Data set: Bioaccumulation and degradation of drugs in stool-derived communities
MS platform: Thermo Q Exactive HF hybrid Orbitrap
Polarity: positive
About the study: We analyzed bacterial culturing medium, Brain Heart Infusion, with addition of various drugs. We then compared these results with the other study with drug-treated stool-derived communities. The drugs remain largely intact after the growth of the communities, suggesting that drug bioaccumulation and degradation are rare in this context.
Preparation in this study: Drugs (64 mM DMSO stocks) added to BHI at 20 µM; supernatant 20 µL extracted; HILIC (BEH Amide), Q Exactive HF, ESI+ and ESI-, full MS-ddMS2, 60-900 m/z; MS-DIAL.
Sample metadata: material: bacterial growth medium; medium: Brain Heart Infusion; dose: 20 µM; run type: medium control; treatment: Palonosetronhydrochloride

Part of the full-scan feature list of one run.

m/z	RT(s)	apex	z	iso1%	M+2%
124.0759	27	2.0e6	-	-	-
108.0811	27	2.0e6	-	-	-
133.0762	27	1.7e6	-	-	-
188.0930	27	1.1e6	-	-	-
130.0865	27	1.0e6	-	-	-
268.0508	27	6.2e5	-	-	-
358.1765	27	5.9e5	-	-	-
122.0967	28	4.1e6	1	9	-
385.9259	28	1.4e6	1	27	-
379.1065	28	9.5e5	-	-	-
140.1071	28	8.2e5	-	-	-
286.1553	28	7.2e5	-	-	-
145.0512	28	4.4e5	-	-	-
338.3419	28	4.2e5	-	-	-
410.1713	28	4.2e5	-	-	-
187.1079	28	4.1e5	-	-	-
105.9543	28	3.6e5	-	-	-
149.0235	28	3.5e5	-	-	-
86.0969	28	4.3e6	-	-	-
162.0663	28	4.3e6	-	-	-
128.0708	28	2.4e6	-	-	-
233.1035	28	1.6e6	-	-	-
61.0402	28	1.2e6	-	-	-
198.1241	28	6.3e5	-	-	-
427.0627	28	6.1e5	-	-	-
172.9565	28	6.0e5	-	-	-
158.1541	28	4.8e5	-	-	-
360.0232	28	4.7e5	-	-	-
318.8867	28	4.4e5	-	-	-
281.0221	29	2.6e6	1	12	15
239.9955	29	2.2e6	-	-	-
367.1066	29	4.4e5	-	-	-
147.0918	29	4.4e5	-	-	-
255.0767	29	2.5e6	-	-	-
326.0800	29	1.8e6	-	-	-
315.1916	29	1.1e6	-	-	-
201.1235	29	8.4e5	-	-	-
239.0115	29	5.2e5	-	-	-
276.1232	29	3.7e5	-	-	-
354.2390	29	1.1e6	-	-	-
230.1753	29	8.6e5	-	-	-
228.1232	29	8.4e5	-	-	-
384.3475	29	5.0e5	-	-	-
442.9837	29	4.6e5	-	-	-
327.1916	30	1.0e6	-	-	-
155.9743	30	1.4e6	-	-	-
301.1759	30	1.3e6	-	-	-
303.0428	30	8.5e5	-	-	-
216.1596	30	7.1e5	-	-	-
297.0535	30	6.0e5	-	-	-
214.1440	30	4.1e5	-	-	-
74.0606	30	4.1e5	-	-	-
407.9467	30	3.7e5	-	-	-
86.0969	30	4.7e6	-	-	-
197.0010	30	3.6e6	-	-	-
111.0205	30	1.4e6	-	-	-
340.2233	30	1.0e6	-	-	-
199.0012	30	9.7e5	-	-	-
264.1596	30	8.1e5	-	-	-
110.5221	30	7.8e5	-	-	-
214.1072	30	7.0e5	-	-	-
262.1075	30	4.1e5	-	-	-
173.9849	30	4.0e5	-	-	-
92.0373	30	3.9e5	-	-	-
215.0850	31	1.1e6	-	-	-
89.5072	31	9.5e5	-	-	-
207.1242	31	4.9e5	-	-	-
86.0604	31	3.7e6	-	-	-
206.1290	31	9.4e5	-	-	-
287.1602	31	6.9e5	-	-	-
326.2075	31	6.2e5	-	-	-
97.5148	31	4.9e5	-	-	-
163.0696	31	4.8e5	-	-	-
257.1861	32	4.0e6	1	15	-
124.0871	32	3.8e6	1	7	-
144.1020	32	2.1e6	-	-	-
231.1166	32	2.0e6	-	-	-
121.0763	32	1.8e6	-	-	-
155.0816	32	1.8e6	-	-	-
271.2018	32	1.8e6	-	-	-
166.0975	32	1.2e6	-	-	-
239.1391	32	1.2e6	-	-	-
194.1290	32	1.2e6	-	-	-
158.1177	32	1.1e6	-	-	-
265.1548	32	5.7e5	-	-	-
680.4805	32	3.6e5	-	-	-
444.2161	32	3.5e5	-	-	-
99.0141	32	3.5e5	-	-	-
356.2546	32	4.0e6	1	17	-
188.1282	32	2.0e6	-	-	-
185.1286	32	1.9e6	1	10	-
285.1442	32	1.8e6	-	-	-
236.1282	32	1.7e6	1	13	-
188.0741	32	1.5e6	-	-	-
98.0604	32	1.2e6	-	-	-
398.2287	32	1.0e6	-	-	-
312.0642	32	8.4e5	-	-	-
390.2389	32	8.4e5	-	-	-
299.1604	32	7.4e5	-	-	-
180.1132	32	5.8e5	-	-	-
305.1861	32	5.2e5	-	-	-
273.1446	32	5.0e5	-	-	-
335.1968	32	4.4e5	-	-	-
169.0973	33	3.7e6	-	-	-
169.0609	33	1.9e6	-	-	-
230.1390	33	1.8e6	-	-	-
112.0759	33	1.7e6	-	-	-
227.0114	33	1.6e6	-	-	-
452.1829	33	1.6e6	1	32	-
275.1391	33	1.5e6	-	-	-
342.2390	33	1.3e6	-	-	-
310.0486	33	1.2e6	-	-	-
243.1705	33	1.2e6	-	-	-
171.1130	33	1.1e6	-	-	-
225.1235	33	1.0e6	-	-	-
343.2231	33	9.9e5	-	-	-
475.2590	33	9.5e5	-	-	-
279.1704	33	8.9e5	-	-	-
300.1345	33	8.1e5	-	-	-
212.1282	33	7.6e5	-	-	-
229.1549	33	7.3e5	-	-	-
267.1341	33	7.1e5	-	-	-
410.2289	33	6.7e5	-	-	-
324.1918	33	6.6e5	-	-	-
223.1078	33	6.3e5	-	-	-
289.1759	33	5.6e5	-	-	-
256.1754	33	4.9e5	-	-	-
280.1272	33	4.8e5	-	-	-
313.1758	33	4.1e5	-	-	-
468.1571	33	3.7e5	-	-	-
312.1920	33	3.4e5	-	-	-
141.1024	33	3.3e5	-	-	-
319.1866	33	2.6e6	-	-	-
167.0816	33	2.2e6	-	-	-
152.0343	33	1.8e6	-	-	-
301.2125	33	1.8e6	-	-	-
453.3073	33	1.6e6	-	-	-
199.1442	33	1.5e6	-	-	-
172.0969	33	1.2e6	-	-	-
398.2649	33	9.5e5	-	-	-
406.1950	33	8.7e5	-	-	-
192.1020	33	8.6e5	-	-	-
402.0750	33	8.5e5	-	-	-
126.0915	33	8.2e5	-	-	-
241.0272	33	8.2e5	-	-	-
300.2018	33	7.6e5	-	-	-
258.1455	33	7.6e5	-	-	-
379.1866	33	7.2e5	-	-	-
211.1080	33	6.7e5	-	-	-
233.9882	33	6.7e5	-	-	-
116.0820	33	6.3e5	-	-	-
344.2275	33	5.7e5	-	-	-
213.1235	33	5.3e5	-	-	-
429.2711	33	4.9e5	-	-	-
329.2073	33	4.6e5	-	-	-
289.1578	33	4.0e5	-	-	-
207.0879	33	4.0e5	-	-	-
222.1125	33	3.7e5	-	-	-
224.0917	33	3.6e5	-	-	-
196.9567	33	3.4e6	-	-	-
117.0060	33	3.3e6	-	-	-
128.5139	33	3.2e6	-	-	-
217.9773	33	2.7e6	-	-	-
273.1809	33	2.0e6	-	-	-
232.0639	33	8.7e5	-	-	-
253.1266	33	7.6e5	-	-	-
238.1073	33	4.9e5	-	-	-
311.1601	33	4.4e5	-	-	-
126.4944	34	4.1e6	-	-	-
147.0075	34	2.8e6	-	-	-
175.9828	34	2.4e6	-	-	-
223.9684	34	1.7e6	-	-	-
439.0620	34	1.0e6	-	-	-
308.1341	34	1.0e6	-	-	-
176.9508	34	9.9e5	-	-	-
135.4995	34	3.8e6	-	-	-
365.9029	34	2.8e6	-	-	-
97.0400	34	2.3e6	-	-	-
158.0635	34	2.1e6	-	-	-
255.9630	34	2.0e6	-	-	-
134.9564	34	1.8e6	-	-	-
212.0918	34	1.7e6	-	-	-
198.1127	34	1.1e6	-	-	-
278.0145	34	7.9e5	-	-	-
178.0898	35	4.6e6	-	-	-
221.9732	35	3.3e6	-	-	-
165.5012	35	2.1e6	-	-	-
135.0554	35	1.4e6	-	-	-
274.1838	35	1.1e6	-	-	-
402.8905	35	3.0e6	-	-	-
96.0481	35	1.7e6	-	-	-
62.0190	36	4.2e6	-	-	-
65.9941	36	2.5e6	-	-	-
145.9858	36	3.5e6	-	-	-
63.0070	36	3.3e6	-	-	-
161.0269	36	1.8e6	-	-	-
297.9635	36	1.2e6	-	-	-
246.9314	36	3.0e6	-	-	-
143.9902	36	1.7e6	-	-	-
124.0758	37	4.0e6	-	-	-
62.9905	38	4.0e6	-	-	-
146.0602	38	2.7e6	-	-	-
157.0230	38	2.3e6	-	-	-
292.1038	38	1.3e6	-	-	-
115.0504	39	3.2e6	-	-	-
154.0864	39	4.2e6	-	-	-
305.1709	39	4.1e6	-	-	-
162.0775	39	3.5e6	-	-	-
160.0970	39	2.5e6	-	-	-
453.3071	39	1.5e6	-	-	-
186.0762	40	2.2e6	-	-	-
204.1232	40	2.1e6	-	-	-
181.0972	40	1.2e6	-	-	-
339.1376	40	3.2e6	-	-	-
138.0914	40	3.2e6	-	-	-
274.1838	40	1.4e6	-	-	-
134.9564	40	1.2e6	-	-	-
147.0076	41	1.9e6	-	-	-
104.0710	41	1.7e6	-	-	-
259.1653	41	1.6e6	-	-	-
188.0918	41	1.5e6	-	-	-
336.1667	41	1.3e6	-	-	-
108.0447	41	1.2e6	-	-	-
283.1054	41	9.1e5	-	-	-
217.9773	41	2.1e6	-	-	-
301.1183	41	1.1e6	-	-	-
149.0711	41	2.7e6	-	-	-
114.0916	41	1.7e6	-	-	-
220.9762	41	1.5e6	-	-	-
421.2445	41	1.0e6	-	-	-
167.0816	42	4.6e6	-	-	-
236.9628	42	4.1e6	-	-	-
175.9828	42	2.1e6	-	-	-
288.1344	42	8.6e5	-	-	-
135.0554	42	6.9e5	-	-	-
228.1426	42	5.7e5	-	-	-
204.0869	42	1.1e6	-	-	-
241.0819	42	1.0e6	-	-	-
284.1969	42	5.9e5	-	-	-
117.0060	43	2.5e6	-	-	-
224.1393	43	6.9e5	-	-	-
292.0301	43	5.4e5	-	-	-
199.9755	43	1.3e6	-	-	-
172.0969	43	1.2e6	-	-	-
233.0956	43	9.7e5	-	-	-
218.9757	43	5.5e5	-	-	-
333.0571	43	4.8e5	-	-	-
340.2234	43	4.4e5	-	-	-
227.1391	43	4.6e6	-	-	-
168.0631	43	4.3e6	-	-	-
122.0967	43	3.5e6	-	-	-
128.0708	43	2.7e6	-	-	-
207.1857	43	2.5e6	-	-	-
229.1548	43	2.1e6	-	-	-
201.1235	43	1.6e6	-	-	-
236.0953	43	1.5e6	-	-	-
241.1700	43	1.4e6	-	-	-
370.2337	43	1.4e6	1	26	-
208.0970	43	1.3e6	-	-	-
221.9680	43	1.2e6	-	-	-
213.1023	43	1.2e6	-	-	-
198.1126	43	1.1e6	-	-	-
177.1024	43	9.0e5	-	-	-
296.0329	43	7.7e5	-	-	-
241.1549	43	6.4e5	-	-	-
301.1760	43	6.0e5	-	-	-
163.0867	43	5.9e5	-	-	-
191.1391	43	5.6e5	-	-	-
202.1075	43	5.2e5	-	-	-
151.0867	43	5.0e5	-	-	-
319.1658	43	3.3e5	-	-	-
128.5139	44	2.0e6	-	-	-
263.9988	44	1.2e6	-	-	-
309.1558	44	1.2e6	-	-	-
342.0747	44	8.1e5	-	-	-
211.1442	44	6.0e5	-	-	-
296.0693	44	5.8e5	-	-	-
282.1447	44	5.2e5	-	-	-
280.1657	44	5.1e5	-	-	-
241.0269	44	4.8e5	-	-	-
331.1376	44	4.4e5	-	-	-
309.1451	44	4.3e5	-	-	-
274.2740	44	4.0e5	-	-	-
283.1653	44	3.8e5	-	-	-
287.1967	44	3.5e5	-	-	-
331.9153	44	8.3e5	-	-	-
301.0483	44	7.7e5	-	-	-
196.0970	44	4.6e5	-	-	-
680.4801	44	4.6e5	-	-	-
169.9774	44	4.3e5	-	-	-
229.0117	44	3.7e5	-	-	-
88.1125	44	3.6e6	-	-	-
111.0205	44	1.1e6	-	-	-
132.0657	44	7.7e5	-	-	-
239.1391	44	6.6e5	-	-	-
128.1071	44	4.0e5	-	-	-
156.0656	45	4.6e6	1	6	-
174.0762	45	2.3e6	-	-	-
180.1580	45	1.6e6	-	-	-
511.2556	45	1.3e6	-	-	-
97.9691	45	1.1e6	-	-	-
70.0656	45	7.8e5	-	-	-
196.0582	45	7.7e5	-	-	-
212.0918	45	6.5e5	-	-	-
176.1182	45	4.5e5	-	-	-
147.0917	45	4.4e5	-	-	-
113.0712	45	4.4e5	-	-	-
103.9560	45	3.5e5	-	-	-
210.0760	45	3.3e5	-	-	-
184.9856	45	3.3e6	-	-	-
159.1129	45	1.5e6	-	-	-
139.9879	45	1.3e6	-	-	-
89.5072	45	6.4e5	-	-	-
439.1326	45	6.0e5	-	-	-
266.1500	45	3.7e5	-	-	-
143.9592	45	3.7e5	-	-	-
227.1543	46	4.3e6	1	15	-
296.1354	46	9.1e5	-	-	-
223.9884	46	7.5e5	-	-	-
358.0568	46	7.4e5	-	-	-
112.0760	46	4.5e5	-	-	-
226.0121	46	4.1e5	-	-	-
376.0594	46	3.7e5	-	-	-
169.0761	46	4.7e6	1	14	-
247.1075	46	8.5e5	-	-	-
235.1078	46	7.2e5	-	-	-
287.8889	46	7.1e5	-	-	-
184.0969	46	6.1e5	-	-	-
88.1125	47	4.2e6	-	-	-
205.1700	47	4.1e6	1	16	-
98.5123	47	2.9e6	-	-	-
180.9898	47	1.7e6	-	-	-
113.9639	47	1.6e6	-	-	-
291.1550	47	1.4e6	-	-	-
180.1019	47	1.2e6	-	-	-
317.0302	47	8.3e5	-	-	-
359.2655	47	6.8e5	-	-	-
305.8995	47	4.4e5	-	-	-
176.0918	47	2.5e6	-	-	-
158.0813	47	2.2e6	1	8	-
328.9155	47	1.3e6	-	-	-
291.1344	47	8.0e5	-	-	-
252.1231	47	7.7e5	-	-	-
335.0325	47	5.0e5	-	-	-
280.1809	47	4.4e5	-	-	-
455.2866	47	4.3e5	-	-	-
123.0476	47	3.6e5	-	-	-
112.0182	47	3.5e5	-	-	-
261.1446	47	9.9e5	-	-	-
200.9958	47	9.2e5	-	-	-
238.1074	47	8.2e5	-	-	-
327.1552	47	6.3e5	-	-	-
269.1134	47	6.1e5	-	-	-
153.1023	47	4.5e5	-	-	-
198.0738	47	4.0e5	-	-	-
319.1401	47	3.9e5	-	-	-
339.1552	47	3.4e5	-	-	-
138.9954	48	2.8e6	-	-	-
257.1496	48	2.2e6	1	12	-
130.0864	48	2.1e6	-	-	-
197.0922	48	1.9e6	-	-	-
159.9692	48	1.8e6	-	-	-
168.1132	48	1.7e6	-	-	-
79.0093	48	1.6e6	-	-	-
336.1896	48	1.4e6	1	12	-
186.9810	48	1.4e6	-	-	-
441.2709	48	1.2e6	1	23	-
255.1339	48	9.0e5	-	-	-
211.1264	48	8.9e5	-	-	-
280.0431	48	8.1e5	-	-	-
194.1037	48	7.1e5	-	-	-
168.0657	48	6.4e5	-	-	-
425.9728	48	6.4e5	-	-	-
140.9958	48	6.1e5	-	-	-
95.0607	48	5.6e5	-	-	-
171.1128	48	4.2e5	-	-	-
252.1344	48	3.7e5	-	-	-
178.0863	48	3.7e5	-	-	-
164.0820	48	3.6e5	-	-	-
60.0450	48	3.1e6	-	-	-
110.0651	48	2.5e6	-	-	-
166.1420	48	2.2e6	-	-	-
437.1167	48	1.5e6	1	26	-
321.0695	48	1.1e6	-	-	-
493.2660	48	1.0e6	1	25	-
210.1125	48	8.6e5	-	-	-
234.1337	48	8.1e5	-	-	-
279.1333	48	7.9e5	-	-	-
396.2130	48	5.6e5	-	-	-
237.1345	48	4.5e5	-	-	-
200.0853	48	3.5e5	-	-	-
98.5123	49	2.9e6	-	-	-
245.1497	49	1.7e6	-	-	-
423.1027	49	9.9e5	1	31	-
246.1336	49	5.3e5	-	-	-
110.5220	49	4.8e5	-	-	-
123.0967	49	4.4e5	-	-	-
478.1433	49	4.3e5	-	-	-
236.0530	49	4.0e5	-	-	-
327.1341	49	3.7e5	-	-	-
